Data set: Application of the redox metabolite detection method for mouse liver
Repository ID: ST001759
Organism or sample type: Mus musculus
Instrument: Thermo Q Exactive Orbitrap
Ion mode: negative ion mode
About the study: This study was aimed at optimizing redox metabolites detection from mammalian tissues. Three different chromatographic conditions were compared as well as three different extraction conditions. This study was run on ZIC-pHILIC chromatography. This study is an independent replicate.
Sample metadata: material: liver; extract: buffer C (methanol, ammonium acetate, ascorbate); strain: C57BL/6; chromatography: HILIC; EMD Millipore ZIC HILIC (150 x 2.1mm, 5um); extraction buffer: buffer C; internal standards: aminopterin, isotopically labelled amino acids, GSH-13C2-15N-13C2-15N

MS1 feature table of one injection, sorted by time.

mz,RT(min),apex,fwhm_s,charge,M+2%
513.665,2.46,7.7e4,4,-,-
347.223,2.46,6.7e4,9,-,-
401.219,2.46,6.4e4,4,-,-
342.567,2.46,5.3e4,10,2,-
473.145,2.46,5.1e4,3,-,-
379.213,2.46,4.8e4,7,-,-
113.061,2.46,4.6e4,54,-,-
485.634,2.46,4.2e4,6,2,-
528.688,2.46,4.0e4,9,-,-
201.113,2.46,3.9e4,21,-,-
525.160,2.46,3.8e4,6,-,-
127.113,2.46,3.8e4,9,-,-
349.203,2.46,3.7e4,3,-,-
277.145,2.46,3.7e4,5,-,-
387.203,2.46,3.5e4,4,-,-
127.040,2.46,3.4e4,34,-,-
93.019,2.46,3.3e4,10,-,-
455.162,2.46,3.3e4,3,-,-
261.124,2.46,3.2e4,3,-,-
486.641,2.46,3.1e4,3,-,-
416.212,2.46,3.0e4,3,-,-
145.087,2.46,2.8e4,18,-,-
340.268,2.46,2.6e4,6,-,-
397.070,2.46,2.6e4,4,-,-
239.997,2.46,2.6e4,4,-,-
285.218,2.46,2.4e4,4,-,-
834.532,2.46,2.3e4,13,-,-
162.093,2.46,2.3e4,12,-,-
122.036,2.46,2.3e4,6,-,-
297.280,2.46,2.2e4,4,-,-
255.366,2.48,4.9e4,10,-,-
393.265,2.48,4.5e4,6,1,-
377.588,2.48,9.7e4,7,2,-
266.040,2.48,4.2e4,3,-,-
241.145,2.48,4.2e4,24,-,-
151.077,2.48,3.3e4,42,-,-
255.160,2.48,2.4e4,19,-,-
125.061,2.48,2.4e4,24,-,-
397.117,2.48,2.4e4,4,-,-
180.034,2.51,3.1e4,22,-,-
159.066,2.51,2.7e4,27,-,-
182.010,2.51,2.6e4,24,-,-
790.542,2.51,2.6e4,22,-,-
123.009,2.51,2.2e4,9,-,-
112.999,2.51,2.2e4,13,-,-
99.045,2.53,5.2e4,12,-,-
236.979,2.53,2.3e4,12,-,-
213.143,2.53,2.3e4,10,-,-
222.026,2.56,1.7e5,17,-,-
93.035,2.56,1.6e5,175,-,-
238.064,2.56,3.4e4,13,-,-
277.129,2.58,3.8e4,12,-,-
132.046,2.58,3.1e4,7,-,-
157.051,2.58,2.8e4,10,-,-
141.019,2.58,2.6e4,7,-,-
130.087,2.61,6.4e4,24,-,-
171.012,2.61,5.7e4,12,-,-
795.563,2.61,3.0e4,31,-,-
179.056,2.61,2.5e4,18,-,-
262.153,2.61,2.3e4,4,-,-
742.542,2.61,2.3e4,6,-,-
244.906,2.61,2.2e4,3,-,-
886.559,2.61,2.2e4,16,-,-
114.936,2.63,4.9e4,9,-,-
165.997,2.63,2.6e4,9,-,-
105.056,2.63,2.5e4,7,-,-
109.041,2.63,2.2e4,10,-,-
165.056,2.66,4.1e4,15,-,-
235.091,2.66,3.6e4,12,-,-
94.993,2.66,3.2e4,13,-,-
211.134,2.66,2.9e4,31,-,-
93.018,2.66,2.3e4,6,-,-
111.045,2.68,3.5e4,43,-,-
199.098,2.68,3.0e4,67,-,-
250.064,2.68,2.5e4,16,-,-
149.001,2.71,7.2e4,10,-,-
114.936,2.71,5.3e4,4,-,-
97.030,2.71,2.2e4,21,-,-
893.579,2.71,2.2e4,9,-,-
131.071,2.73,2.0e5,22,-,-
227.140,2.73,4.1e4,27,-,-
181.992,2.73,2.9e4,7,-,-
114.020,2.73,2.8e4,7,-,-
109.041,2.73,2.4e4,18,-,-
192.067,2.76,1.0e5,19,-,-
127.076,2.76,4.9e4,212,-,-
93.019,2.76,3.1e4,9,-,-
115.004,2.76,2.8e4,40,-,-
221.155,2.76,2.5e4,15,-,-
253.051,2.78,4.0e4,12,-,-
220.065,2.81,3.0e4,18,-,-
83.014,2.83,5.2e4,14,-,-
297.098,2.83,4.6e4,18,-,-
232.925,2.83,3.4e4,10,-,-
103.999,2.83,3.0e4,40,-,-
161.072,2.83,2.7e4,13,-,-
96.009,2.83,2.5e4,18,-,-
223.134,2.83,2.4e4,12,-,-
399.105,2.83,2.4e4,17,-,-
197.987,2.83,2.4e4,9,-,-
